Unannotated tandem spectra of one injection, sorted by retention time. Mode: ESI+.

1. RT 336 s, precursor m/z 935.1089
mz | Abund [%]
---: | ---:
133.151 | 6
139.946 | 5
357.396 | 5
392.337 | 8
468.161 | 7
471.410 | 5
487.171 | 8
487.485 | 100
488.491 | 47
489.482 | 19

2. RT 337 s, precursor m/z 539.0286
mz | Abund [%]
---: | ---:
182.187 | 16
195.197 | 15
237.257 | 20
252.025 | 15
320.675 | 14
370.323 | 15
424.359 | 15
471.501 | 100
472.507 | 67
478.483 | 17

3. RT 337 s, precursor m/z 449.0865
mz | Abund [%]
---: | ---:
144.127 | 23
185.166 | 26
211.154 | 23
240.189 | 69
241.161 | 26
254.209 | 21
256.190 | 100
257.193 | 22
296.270 | 20
324.273 | 39

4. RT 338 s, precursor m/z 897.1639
mz | Abund [%]
---: | ---:
256.189 | 21
257.195 | 19
322.257 | 33
324.271 | 69
325.276 | 26
352.276 | 19
404.322 | 100
405.329 | 23
449.359 | 56
450.359 | 21

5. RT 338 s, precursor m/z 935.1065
mz | Abund [%]
---: | ---:
311.355 | 9
313.300 | 9
332.361 | 8
470.223 | 10
487.331 | 100
488.104 | 9
488.331 | 37
489.328 | 11
727.026 | 9
787.924 | 9

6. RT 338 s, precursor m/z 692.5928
mz | Abund [%]
---: | ---:
241.251 | 44
350.221 | 40
400.275 | 44
454.837 | 44
468.353 | 49
471.361 | 100
472.351 | 43
487.322 | 40
488.307 | 37
524.422 | 41

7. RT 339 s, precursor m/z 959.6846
mz | Abund [%]
---: | ---:
168.944 | 40
175.801 | 30
471.201 | 100
472.194 | 41
473.197 | 39
529.970 | 36
711.263 | 27
811.317 | 28
827.680 | 33
882.266 | 30

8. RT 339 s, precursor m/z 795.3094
mz | Abund [%]
---: | ---:
262.920 | 36
343.131 | 100
363.097 | 43
471.175 | 50
471.212 | 64
537.174 | 38
622.350 | 39
672.971 | 32
724.552 | 34
752.951 | 36

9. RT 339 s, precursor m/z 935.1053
mz | Abund [%]
---: | ---:
173.083 | 44
343.128 | 48
343.253 | 30
471.202 | 100
487.172 | 87
487.211 | 42
490.174 | 39
789.258 | 35
791.860 | 36
933.571 | 31

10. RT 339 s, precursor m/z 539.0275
mz | Abund [%]
---: | ---:
99.083 | 49
154.969 | 49
227.042 | 45
271.129 | 55
276.871 | 44
333.169 | 45
371.158 | 40
407.955 | 43
471.195 | 100
537.290 | 47

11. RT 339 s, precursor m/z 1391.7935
mz | Abund [%]
---: | ---:
162.991 | 12
181.083 | 14
360.738 | 15
433.827 | 13
437.191 | 15
471.202 | 100
472.201 | 34
544.181 | 13
780.977 | 13
1085.451 | 13

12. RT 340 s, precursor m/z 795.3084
mz | Abund [%]
---: | ---:
128.947 | 64
250.907 | 61
259.164 | 67
302.979 | 74
329.140 | 67
345.136 | 61
471.193 | 100
645.885 | 62
680.245 | 62
746.629 | 62

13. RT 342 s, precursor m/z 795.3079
mz | Abund [%]
---: | ---:
205.085 | 67
226.108 | 75
241.919 | 65
343.124 | 62
345.225 | 100
385.165 | 62
425.839 | 94
511.113 | 73
605.138 | 88
644.015 | 69

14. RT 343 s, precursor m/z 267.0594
mz | Abund [%]
---: | ---:
165.069 | 38
168.053 | 35
178.073 | 40
181.065 | 49
183.082 | 31
197.061 | 100
199.069 | 39
208.086 | 34
210.067 | 56
211.073 | 66

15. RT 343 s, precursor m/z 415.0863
mz | Abund [%]
---: | ---:
95.052 | 20
105.070 | 32
106.069 | 18
107.084 | 19
114.058 | 18
131.072 | 19
133.064 | 100
189.021 | 21
355.206 | 19
356.229 | 17

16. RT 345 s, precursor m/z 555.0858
mz | Abund [%]
---: | ---:
224.128 | 30
240.254 | 36
256.109 | 47
289.116 | 100
290.121 | 75
295.118 | 31
300.064 | 44
304.116 | 43
304.682 | 29
324.170 | 37

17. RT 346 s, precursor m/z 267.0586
mz | Abund [%]
---: | ---:
165.069 | 42
178.077 | 25
179.085 | 19
193.065 | 16
197.060 | 100
198.064 | 17
207.083 | 24
210.065 | 21
211.074 | 45
239.102 | 18

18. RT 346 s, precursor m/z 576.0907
mz | Abund [%]
---: | ---:
133.084 | 71
144.941 | 86
172.191 | 70
207.939 | 100
278.997 | 80
289.154 | 80
318.058 | 84
491.966 | 71
495.118 | 80
531.369 | 95

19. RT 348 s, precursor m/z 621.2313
mz | Abund [%]
---: | ---:
117.094 | 100
147.998 | 59
240.108 | 81
261.933 | 100
390.302 | 86
411.157 | 60
488.757 | 62
534.226 | 67
591.371 | 67
618.676 | 69

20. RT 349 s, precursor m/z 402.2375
mz | Abund [%]
---: | ---:
149.133 | 16
156.086 | 16
160.955 | 16
201.154 | 17
230.082 | 17
242.015 | 16
283.263 | 100
284.264 | 45
300.174 | 16
359.205 | 17

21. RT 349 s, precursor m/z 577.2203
mz | Abund [%]
---: | ---:
132.986 | 93
222.902 | 100
239.049 | 76
289.164 | 74
295.156 | 85
295.231 | 76
309.194 | 74
323.119 | 89
351.126 | 78
389.073 | 100

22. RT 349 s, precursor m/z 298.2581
mz | Abund [%]
---: | ---:
139.048 | 59
158.192 | 43
172.921 | 47
186.221 | 100
187.225 | 38
239.160 | 22
296.138 | 35

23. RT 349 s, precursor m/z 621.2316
mz | Abund [%]
---: | ---:
115.077 | 75
224.912 | 69
241.053 | 76
248.878 | 100
256.115 | 76
436.177 | 76
464.651 | 100
466.059 | 76
507.359 | 80
619.395 | 84

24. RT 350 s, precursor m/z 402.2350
mz | Abund [%]
---: | ---:
105.045 | 23
115.002 | 25
175.036 | 31
187.121 | 22
197.185 | 24
271.031 | 22
283.260 | 100
304.912 | 21
316.152 | 20
355.169 | 20

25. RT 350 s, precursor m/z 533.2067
mz | Abund [%]
---: | ---:
127.043 | 69
171.109 | 91
193.057 | 100
219.118 | 76
324.167 | 81
329.251 | 98
409.131 | 74
429.309 | 81
439.488 | 70
530.254 | 87

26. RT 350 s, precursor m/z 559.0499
mz | Abund [%]
---: | ---:
128.954 | 32
134.997 | 34
168.071 | 31
190.045 | 100
191.894 | 35
200.097 | 34
307.272 | 38
311.231 | 30
330.147 | 35
392.167 | 77

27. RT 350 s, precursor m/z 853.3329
mz | Abund [%]
---: | ---:
107.965 | 49
135.004 | 34
176.060 | 37
251.002 | 41
273.056 | 44
440.139 | 35
441.204 | 58
539.405 | 41
596.757 | 40
808.000 | 100

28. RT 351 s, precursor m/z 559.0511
mz | Abund [%]
---: | ---:
95.974 | 46
190.048 | 100
206.947 | 40
229.113 | 50
233.028 | 38
256.100 | 53
260.162 | 42
261.165 | 43
296.103 | 43
392.160 | 58

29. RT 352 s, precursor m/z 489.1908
mz | Abund [%]
---: | ---:
105.069 | 73
181.072 | 49
185.098 | 51
272.162 | 62
297.935 | 49
305.047 | 45
403.110 | 58
410.827 | 55
419.174 | 100
438.203 | 55

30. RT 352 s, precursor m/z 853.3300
mz | Abund [%]
---: | ---:
220.930 | 77
232.910 | 93
288.931 | 91
380.818 | 80
525.170 | 66
557.037 | 79
560.208 | 73
703.302 | 73
713.393 | 100
795.017 | 79

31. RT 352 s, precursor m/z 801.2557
mz | Abund [%]
---: | ---:
158.996 | 96
357.148 | 87
398.869 | 91
408.048 | 87
460.853 | 100
537.386 | 96
567.168 | 87
577.266 | 87
599.414 | 93
686.696 | 82

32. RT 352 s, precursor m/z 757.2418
mz | Abund [%]
---: | ---:
128.968 | 90
243.125 | 74
357.152 | 76
472.076 | 86
479.251 | 96
502.269 | 84
541.839 | 76
574.744 | 72
613.021 | 100
628.188 | 72

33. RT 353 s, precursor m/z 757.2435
mz | Abund [%]
---: | ---:
226.940 | 70
231.915 | 63
232.087 | 82
243.115 | 63
271.066 | 66
301.173 | 79
338.967 | 69
349.033 | 69
391.174 | 100
419.228 | 76

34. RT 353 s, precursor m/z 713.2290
mz | Abund [%]
---: | ---:
161.018 | 69
228.129 | 74
240.105 | 69
287.155 | 65
301.937 | 71
371.157 | 100
373.359 | 77
375.180 | 86
387.155 | 65
610.973 | 82

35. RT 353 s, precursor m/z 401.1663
mz | Abund [%]
---: | ---:
110.978 | 49
119.084 | 40
131.955 | 41
282.984 | 30
283.271 | 100
297.307 | 56
311.118 | 21
359.273 | 70
381.319 | 45
397.103 | 25

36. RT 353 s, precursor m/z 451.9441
mz | Abund [%]
---: | ---:
192.087 | 9
216.094 | 10
242.082 | 100
243.072 | 8
321.003 | 24
322.995 | 12
339.007 | 31
341.012 | 35
350.998 | 10
371.162 | 12

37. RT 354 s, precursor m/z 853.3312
mz | Abund [%]
---: | ---:
279.008 | 66
357.143 | 69
369.152 | 60
371.171 | 61
372.175 | 58
407.183 | 100
415.171 | 61
472.062 | 92
499.962 | 66
507.233 | 79

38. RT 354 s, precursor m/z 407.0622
mz | Abund [%]
---: | ---:
150.107 | 100
193.115 | 46
261.013 | 58
339.228 | 72
340.152 | 63
351.115 | 51
375.177 | 49
405.171 | 75

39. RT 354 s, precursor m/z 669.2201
mz | Abund [%]
---: | ---:
217.099 | 84
240.911 | 87
243.118 | 80
349.428 | 95
358.150 | 91
360.228 | 84
381.098 | 87
453.979 | 100
521.747 | 82
525.654 | 80

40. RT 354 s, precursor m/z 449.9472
mz | Abund [%]
---: | ---:
236.888 | 19
242.084 | 100
243.092 | 21
321.005 | 49
322.999 | 44
323.998 | 23
339.015 | 37
341.015 | 31
350.987 | 24
393.210 | 17

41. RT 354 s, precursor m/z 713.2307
mz | Abund [%]
---: | ---:
113.064 | 79
133.986 | 92
193.120 | 77
194.120 | 75
196.077 | 100
252.989 | 83
258.911 | 77
357.141 | 83
361.166 | 88
538.772 | 77

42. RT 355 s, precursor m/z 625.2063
mz | Abund [%]
---: | ---:
125.054 | 91
147.094 | 93
171.088 | 90
226.956 | 84
348.160 | 100
371.849 | 74
389.183 | 81
392.867 | 90
539.516 | 81
622.461 | 86

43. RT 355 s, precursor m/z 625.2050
mz | Abund [%]
---: | ---:
139.069 | 49
157.082 | 52
164.918 | 54
216.917 | 56
227.130 | 50
273.128 | 45
320.156 | 57
331.175 | 45
567.330 | 55
622.417 | 100

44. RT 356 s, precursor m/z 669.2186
mz | Abund [%]
---: | ---:
146.043 | 93
150.976 | 96
155.071 | 89
156.071 | 91
191.109 | 89
269.094 | 89
286.962 | 91
288.915 | 93
317.211 | 100
573.791 | 96

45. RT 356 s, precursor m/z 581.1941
mz | Abund [%]
---: | ---:
132.977 | 78
133.084 | 56
155.069 | 53
171.059 | 100
183.111 | 68
218.985 | 57
243.114 | 57
245.187 | 59
454.543 | 56
536.829 | 61

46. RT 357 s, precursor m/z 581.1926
mz | Abund [%]
---: | ---:
127.038 | 87
141.050 | 100
156.081 | 80
185.077 | 78
199.096 | 83
213.111 | 77
225.089 | 80
444.236 | 82
519.086 | 82
558.269 | 75

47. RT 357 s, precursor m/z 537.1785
mz | Abund [%]
---: | ---:
127.031 | 100
156.074 | 87
170.098 | 83
246.110 | 96
272.159 | 80
303.138 | 78
310.094 | 100
336.133 | 80
500.309 | 80
533.970 | 83

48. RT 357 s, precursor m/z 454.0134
mz | Abund [%]
---: | ---:
170.103 | 36
195.971 | 49
202.944 | 45
219.044 | 38
226.093 | 35
242.078 | 40
253.198 | 37
353.117 | 40
371.160 | 100
372.199 | 40

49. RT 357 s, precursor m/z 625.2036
mz | Abund [%]
---: | ---:
129.985 | 86
229.035 | 73
253.252 | 90
371.169 | 78
373.155 | 75
423.239 | 80
433.210 | 75
471.234 | 98
479.147 | 90
622.419 | 100

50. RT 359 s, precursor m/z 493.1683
mz | Abund [%]
---: | ---:
143.074 | 73
220.050 | 62
220.938 | 70
287.150 | 92
297.019 | 65
314.678 | 71
323.161 | 63
328.082 | 73
351.123 | 68
358.146 | 100

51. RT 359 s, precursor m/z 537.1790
mz | Abund [%]
---: | ---:
94.971 | 40
127.043 | 37
158.964 | 36
171.060 | 33
261.113 | 32
288.157 | 46
371.163 | 100
440.189 | 46
461.358 | 33
465.265 | 34

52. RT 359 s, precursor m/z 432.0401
mz | Abund [%]
---: | ---:
112.076 | 30
139.958 | 34
144.083 | 33
171.054 | 32
211.088 | 31
240.114 | 100
256.105 | 45
257.108 | 51
324.174 | 54
369.131 | 31

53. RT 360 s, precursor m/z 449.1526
mz | Abund [%]
---: | ---:
201.038 | 69
208.040 | 62
234.108 | 62
255.000 | 63
255.849 | 65
383.210 | 63
403.198 | 66
405.152 | 74
411.998 | 65
420.166 | 100

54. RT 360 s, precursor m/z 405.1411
mz | Abund [%]
---: | ---:
124.894 | 93
135.082 | 86
181.032 | 93
203.066 | 86
211.852 | 98
283.098 | 100
305.019 | 82
321.050 | 82
368.285 | 80
388.312 | 91

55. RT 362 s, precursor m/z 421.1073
mz | Abund [%]
---: | ---:
146.982 | 39
158.926 | 29
203.038 | 33
221.050 | 31
222.050 | 35
250.863 | 33
259.152 | 37
273.003 | 36
321.145 | 100
357.141 | 27

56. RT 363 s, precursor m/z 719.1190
mz | Abund [%]
---: | ---:
158.961 | 36
243.112 | 51
293.912 | 38
348.870 | 41
354.108 | 36
371.174 | 100
372.161 | 81
373.190 | 47
457.165 | 38
649.319 | 36

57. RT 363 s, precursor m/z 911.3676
mz | Abund [%]
---: | ---:
193.043 | 100
233.922 | 82
341.173 | 85
354.880 | 65
459.961 | 74
543.058 | 100
544.251 | 67
571.086 | 82
720.503 | 74
782.293 | 69

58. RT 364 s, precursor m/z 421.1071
mz | Abund [%]
---: | ---:
134.997 | 21
146.982 | 67
203.056 | 22
207.156 | 23
221.057 | 88
230.873 | 21
265.881 | 26
321.149 | 100
322.135 | 40
419.177 | 30

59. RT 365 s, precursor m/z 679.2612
mz | Abund [%]
---: | ---:
184.103 | 58
259.081 | 52
321.146 | 48
357.154 | 48
365.136 | 60
371.164 | 100
389.167 | 47
593.173 | 47
677.387 | 52
677.443 | 48

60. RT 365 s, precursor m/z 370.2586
mz | Abund [%]
---: | ---:
100.110 | 71
101.115 | 14
142.157 | 100
143.159 | 27
152.017 | 14
159.009 | 14
202.178 | 21
217.101 | 15
263.130 | 17
324.333 | 24

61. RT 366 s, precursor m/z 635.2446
mz | Abund [%]
---: | ---:
136.118 | 95
231.118 | 67
305.913 | 69
334.908 | 67
357.160 | 100
365.140 | 69
372.168 | 76
393.936 | 64
451.489 | 83
522.096 | 71

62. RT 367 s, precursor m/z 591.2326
mz | Abund [%]
---: | ---:
240.099 | 54
365.135 | 100
369.141 | 60
371.159 | 83
401.159 | 68
437.841 | 53
494.791 | 47
517.106 | 49
588.887 | 72
589.360 | 38

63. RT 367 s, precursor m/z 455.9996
mz | Abund [%]
---: | ---:
107.086 | 35
158.951 | 34
165.046 | 38
185.158 | 51
342.229 | 28
371.159 | 100
372.162 | 58
373.159 | 37
405.956 | 50
453.250 | 39

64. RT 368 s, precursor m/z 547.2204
mz | Abund [%]
---: | ---:
106.085 | 57
108.110 | 57
117.069 | 62
133.071 | 54
192.057 | 60
200.063 | 69
211.974 | 100
283.259 | 57
372.072 | 69
474.246 | 49

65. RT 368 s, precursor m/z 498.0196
mz | Abund [%]
---: | ---:
148.029 | 36
152.025 | 35
154.043 | 63
191.156 | 35
218.079 | 34
226.958 | 35
229.086 | 100
230.084 | 33
257.079 | 83
456.137 | 36

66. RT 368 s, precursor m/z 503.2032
mz | Abund [%]
---: | ---:
168.044 | 73
217.081 | 100
229.090 | 63
250.051 | 67
257.003 | 73
259.084 | 59
273.939 | 60
293.142 | 61
299.218 | 59
387.136 | 71

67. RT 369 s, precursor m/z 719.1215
mz | Abund [%]
---: | ---:
224.113 | 22
226.944 | 23
294.103 | 25
302.892 | 28
311.020 | 26
371.160 | 100
372.162 | 42
433.044 | 25
506.064 | 22
692.006 | 22

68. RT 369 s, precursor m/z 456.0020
mz | Abund [%]
---: | ---:
158.067 | 46
173.062 | 44
174.126 | 40
220.936 | 59
246.110 | 46
371.158 | 100
372.166 | 41
375.050 | 41
383.210 | 33
426.279 | 42

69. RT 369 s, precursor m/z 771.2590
mz | Abund [%]
---: | ---:
129.985 | 70
174.050 | 56
226.971 | 73
279.227 | 64
340.883 | 56
371.154 | 100
565.109 | 59
639.638 | 56
687.391 | 60
704.296 | 60

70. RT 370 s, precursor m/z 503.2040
mz | Abund [%]
---: | ---:
162.017 | 94
181.091 | 89
215.051 | 76
246.091 | 80
250.035 | 85
286.959 | 87
323.233 | 89
326.052 | 87
383.148 | 100
412.135 | 78

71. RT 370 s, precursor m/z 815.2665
mz | Abund [%]
---: | ---:
129.989 | 85
265.966 | 81
311.006 | 75
317.902 | 100
341.202 | 75
387.124 | 85
536.110 | 92
563.317 | 87
580.120 | 85
727.454 | 77

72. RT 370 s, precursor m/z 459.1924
mz | Abund [%]
---: | ---:
132.986 | 88
167.095 | 81
186.183 | 74
215.068 | 79
296.066 | 100
303.259 | 75
372.177 | 77
413.117 | 75
435.205 | 75
437.254 | 77

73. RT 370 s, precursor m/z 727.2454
mz | Abund [%]
---: | ---:
188.062 | 88
227.898 | 80
312.936 | 78
356.153 | 86
372.160 | 76
387.142 | 82
463.228 | 100
481.005 | 82
500.122 | 98
615.903 | 88

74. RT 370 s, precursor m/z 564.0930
mz | Abund [%]
---: | ---:
164.984 | 53
191.065 | 62
195.097 | 50
221.132 | 55
256.104 | 54
324.164 | 47
371.164 | 100
557.127 | 53
561.306 | 46
562.410 | 62

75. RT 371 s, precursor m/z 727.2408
mz | Abund [%]
---: | ---:
243.119 | 87
274.144 | 91
287.148 | 81
328.107 | 83
373.155 | 78
386.185 | 93
590.521 | 78
641.362 | 96
642.360 | 100
725.309 | 89

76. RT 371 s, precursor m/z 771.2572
mz | Abund [%]
---: | ---:
135.002 | 70
158.971 | 77
186.072 | 68
205.984 | 66
262.930 | 66
291.233 | 70
371.158 | 100
447.161 | 70
606.760 | 73
750.769 | 67

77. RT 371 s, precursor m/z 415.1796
mz | Abund [%]
---: | ---:
181.874 | 71
196.147 | 85
222.116 | 100
283.273 | 95
296.179 | 87
311.301 | 71
312.190 | 87
338.960 | 67
357.164 | 64
371.152 | 82

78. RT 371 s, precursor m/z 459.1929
mz | Abund [%]
---: | ---:
121.067 | 59
215.060 | 100
301.166 | 61
314.876 | 78
359.866 | 61
371.158 | 69
373.159 | 71
374.183 | 61
387.273 | 75
394.802 | 86

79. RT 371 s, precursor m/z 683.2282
mz | Abund [%]
---: | ---:
164.895 | 68
357.152 | 49
431.233 | 50
467.311 | 54
504.807 | 52
522.802 | 53
591.140 | 51
597.277 | 52
597.317 | 100
681.449 | 58

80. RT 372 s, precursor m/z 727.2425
mz | Abund [%]
---: | ---:
107.961 | 67
135.006 | 56
157.072 | 54
199.090 | 58
203.067 | 60
317.172 | 62
349.085 | 70
372.164 | 85
388.073 | 56
641.353 | 100

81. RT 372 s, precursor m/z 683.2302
mz | Abund [%]
---: | ---:
132.986 | 90
144.037 | 92
158.021 | 69
183.106 | 79
231.085 | 85
232.100 | 100
499.673 | 72
560.256 | 79
597.315 | 89
680.499 | 72

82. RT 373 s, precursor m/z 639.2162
mz | Abund [%]
---: | ---:
156.071 | 61
219.100 | 67
235.065 | 57
237.071 | 57
257.140 | 77
323.867 | 60
327.242 | 62
375.178 | 62
433.152 | 60
554.303 | 100

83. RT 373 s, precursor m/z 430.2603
mz | Abund [%]
---: | ---:
248.834 | 13
257.102 | 11
291.974 | 13
300.734 | 13
308.107 | 11
311.292 | 100
312.295 | 36
324.326 | 13
371.159 | 11
427.294 | 13

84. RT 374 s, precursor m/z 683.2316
mz | Abund [%]
---: | ---:
135.069 | 100
164.918 | 84
278.094 | 88
331.185 | 93
404.173 | 86
409.283 | 93
435.732 | 86
448.871 | 98
449.989 | 86
625.343 | 86

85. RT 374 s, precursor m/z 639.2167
mz | Abund [%]
---: | ---:
243.119 | 83
261.036 | 67
271.161 | 95
301.139 | 81
303.110 | 49
375.211 | 46
489.849 | 47
553.296 | 100
573.652 | 50
633.852 | 45

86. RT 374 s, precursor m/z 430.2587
mz | Abund [%]
---: | ---:
95.091 | 16
109.101 | 10
138.982 | 10
185.153 | 11
233.980 | 10
236.909 | 19
251.115 | 11
311.213 | 11
311.293 | 100
312.303 | 31

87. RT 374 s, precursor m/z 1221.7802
mz | Abund [%]
---: | ---:
239.163 | 12
265.956 | 11
300.886 | 11
301.141 | 100
302.142 | 40
472.275 | 16
526.183 | 11
685.310 | 11
690.075 | 11
924.950 | 15

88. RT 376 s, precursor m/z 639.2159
mz | Abund [%]
---: | ---:
118.995 | 36
137.005 | 38
158.963 | 41
207.199 | 39
213.108 | 34
243.119 | 41
314.148 | 38
363.169 | 34
553.292 | 100
620.723 | 45

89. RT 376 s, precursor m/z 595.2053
mz | Abund [%]
---: | ---:
154.002 | 47
161.126 | 41
228.990 | 43
232.093 | 45
243.119 | 38
287.161 | 43
310.315 | 49
317.115 | 100
509.271 | 81
509.364 | 50

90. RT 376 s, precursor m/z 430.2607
mz | Abund [%]
---: | ---:
102.095 | 35
123.112 | 20
223.890 | 28
241.984 | 21
249.723 | 22
277.030 | 22
311.295 | 100
312.301 | 29
313.291 | 23
371.152 | 38

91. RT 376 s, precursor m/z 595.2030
mz | Abund [%]
---: | ---:
144.039 | 34
149.026 | 34
155.065 | 60
170.090 | 37
199.096 | 77
215.121 | 36
243.124 | 57
271.158 | 37
287.148 | 100
509.277 | 36

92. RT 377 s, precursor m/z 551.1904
mz | Abund [%]
---: | ---:
137.179 | 58
142.052 | 58
156.074 | 64
186.086 | 99
199.108 | 57
215.086 | 62
288.073 | 63
413.202 | 64
457.055 | 78
465.237 | 100

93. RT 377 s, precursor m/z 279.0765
mz | Abund [%]
---: | ---:
110.878 | 9
121.031 | 9
121.046 | 10
123.032 | 9
148.990 | 9
149.022 | 100
149.060 | 12
150.023 | 10
179.966 | 9
263.137 | 9

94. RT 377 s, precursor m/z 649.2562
mz | Abund [%]
---: | ---:
123.939 | 96
158.966 | 100
201.092 | 83
243.945 | 71
328.937 | 98
364.369 | 83
371.162 | 73
492.160 | 75
539.276 | 75
553.230 | 83

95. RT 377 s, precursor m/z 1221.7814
mz | Abund [%]
---: | ---:
122.107 | 20
301.138 | 100
439.158 | 21
481.193 | 29
483.186 | 25
627.286 | 21
661.052 | 21
859.391 | 26
943.950 | 22
1054.076 | 22

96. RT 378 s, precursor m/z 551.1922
mz | Abund [%]
---: | ---:
124.066 | 58
170.087 | 63
171.062 | 87
179.942 | 58
199.092 | 68
215.092 | 56
263.121 | 53
441.037 | 61
465.242 | 100
488.327 | 54

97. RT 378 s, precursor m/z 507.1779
mz | Abund [%]
---: | ---:
111.043 | 94
127.034 | 68
168.981 | 84
171.054 | 68
195.014 | 74
243.165 | 82
371.155 | 100
401.179 | 74
449.841 | 79
505.335 | 85

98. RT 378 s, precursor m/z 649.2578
mz | Abund [%]
---: | ---:
122.988 | 83
211.094 | 79
269.150 | 71
359.153 | 96
371.174 | 90
372.176 | 100
404.818 | 98
481.268 | 75
602.136 | 85
621.785 | 73

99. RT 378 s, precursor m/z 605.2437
mz | Abund [%]
---: | ---:
135.006 | 76
215.752 | 100
228.145 | 71
273.178 | 78
280.289 | 69
306.133 | 78
319.974 | 82
540.335 | 71
564.357 | 71
589.883 | 80

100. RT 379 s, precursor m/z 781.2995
mz | Abund [%]
---: | ---:
150.981 | 64
158.964 | 79
302.906 | 69
357.160 | 72
371.164 | 82
372.176 | 75
438.900 | 69
484.201 | 69
661.784 | 69
711.386 | 100

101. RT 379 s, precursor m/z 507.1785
mz | Abund [%]
---: | ---:
111.046 | 49
127.038 | 44
142.054 | 44
186.061 | 56
227.151 | 52
342.940 | 48
371.162 | 100
425.191 | 46
449.242 | 44
505.336 | 52

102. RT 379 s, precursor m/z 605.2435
mz | Abund [%]
---: | ---:
120.988 | 89
121.997 | 75
160.072 | 71
203.137 | 93
309.205 | 82
325.222 | 80
345.203 | 84
365.852 | 100
528.355 | 75
549.450 | 85

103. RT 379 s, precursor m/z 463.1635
mz | Abund [%]
---: | ---:
127.037 | 68
128.002 | 89
134.074 | 87
155.915 | 73
222.068 | 77
337.155 | 95
343.043 | 71
377.196 | 100
401.157 | 100
419.206 | 73

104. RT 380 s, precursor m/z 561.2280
mz | Abund [%]
---: | ---:
128.957 | 73
224.915 | 82
282.155 | 100
320.854 | 76
353.308 | 82
359.670 | 82
409.159 | 86
496.941 | 88
531.479 | 92
558.679 | 100

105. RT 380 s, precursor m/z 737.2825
mz | Abund [%]
---: | ---:
169.196 | 78
280.876 | 76
371.154 | 100
412.168 | 82
442.112 | 98
458.089 | 84
492.306 | 80
621.378 | 78
642.657 | 76
735.443 | 100

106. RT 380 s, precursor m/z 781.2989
mz | Abund [%]
---: | ---:
270.981 | 47
272.938 | 52
284.987 | 61
301.208 | 58
371.157 | 100
373.180 | 55
439.142 | 88
456.208 | 49
493.106 | 51
713.750 | 60

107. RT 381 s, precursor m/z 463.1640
mz | Abund [%]
---: | ---:
156.081 | 100
215.092 | 73
252.730 | 97
253.119 | 75
276.120 | 73
317.980 | 78
365.194 | 100
379.208 | 93
420.191 | 76
441.159 | 86

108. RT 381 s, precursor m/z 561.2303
mz | Abund [%]
---: | ---:
126.004 | 75
175.139 | 65
277.103 | 89
333.188 | 68
350.184 | 68
371.167 | 63
372.168 | 73
383.160 | 70
400.254 | 100
422.167 | 63

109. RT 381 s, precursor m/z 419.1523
mz | Abund [%]
---: | ---:
123.099 | 21
142.054 | 90
149.029 | 77
197.096 | 100
199.096 | 65
203.052 | 60
297.053 | 71
309.082 | 87
329.186 | 62
417.307 | 67

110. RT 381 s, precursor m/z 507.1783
mz | Abund [%]
---: | ---:
171.049 | 30
193.979 | 29
232.070 | 32
262.121 | 34
279.118 | 30
284.017 | 30
326.034 | 37
366.843 | 32
419.184 | 35
505.333 | 100

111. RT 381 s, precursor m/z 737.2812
mz | Abund [%]
---: | ---:
120.007 | 62
134.995 | 47
144.080 | 49
175.221 | 51
371.147 | 61
401.175 | 47
421.232 | 60
565.119 | 48
575.785 | 65
735.491 | 100

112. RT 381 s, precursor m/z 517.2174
mz | Abund [%]
---: | ---:
107.037 | 98
177.902 | 78
290.076 | 96
350.128 | 93
352.030 | 80
371.171 | 100
385.157 | 67
437.180 | 89
457.170 | 67
515.334 | 93

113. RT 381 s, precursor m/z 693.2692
mz | Abund [%]
---: | ---:
128.954 | 43
233.117 | 40
250.230 | 47
311.294 | 50
346.988 | 43
361.276 | 47
371.213 | 40
373.175 | 100
457.204 | 44
499.731 | 42

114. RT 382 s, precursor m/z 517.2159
mz | Abund [%]
---: | ---:
189.095 | 100
197.085 | 63
240.127 | 57
275.056 | 57
330.961 | 59
349.212 | 80
447.304 | 70
468.305 | 77
468.473 | 51
481.997 | 81

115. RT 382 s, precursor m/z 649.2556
mz | Abund [%]
---: | ---:
371.165 | 89
372.168 | 100
407.064 | 56
467.776 | 56
479.767 | 92
564.050 | 68
583.731 | 54
585.473 | 76
607.237 | 61
639.821 | 56

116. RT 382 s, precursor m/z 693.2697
mz | Abund [%]
---: | ---:
227.946 | 65
287.098 | 65
345.240 | 71
353.926 | 69
366.089 | 65
371.156 | 100
371.179 | 64
413.280 | 71
415.886 | 73
691.457 | 58

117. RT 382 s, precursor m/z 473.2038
mz | Abund [%]
---: | ---:
119.076 | 100
151.001 | 59
175.063 | 70
180.001 | 84
218.015 | 66
220.106 | 84
352.179 | 82
385.193 | 70
471.044 | 59
471.200 | 69

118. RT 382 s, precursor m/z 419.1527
mz | Abund [%]
---: | ---:
101.877 | 48
128.955 | 100
133.062 | 71
134.999 | 81
235.148 | 95
257.074 | 64
294.124 | 83
321.964 | 74
338.147 | 88
417.177 | 81

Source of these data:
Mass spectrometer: maXis
Sample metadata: method: Bruker maXis qTOF, positive ESI, C18 reversed phase LC-MS/MS; run type: standard
Dataset: NIH Natural Products Library
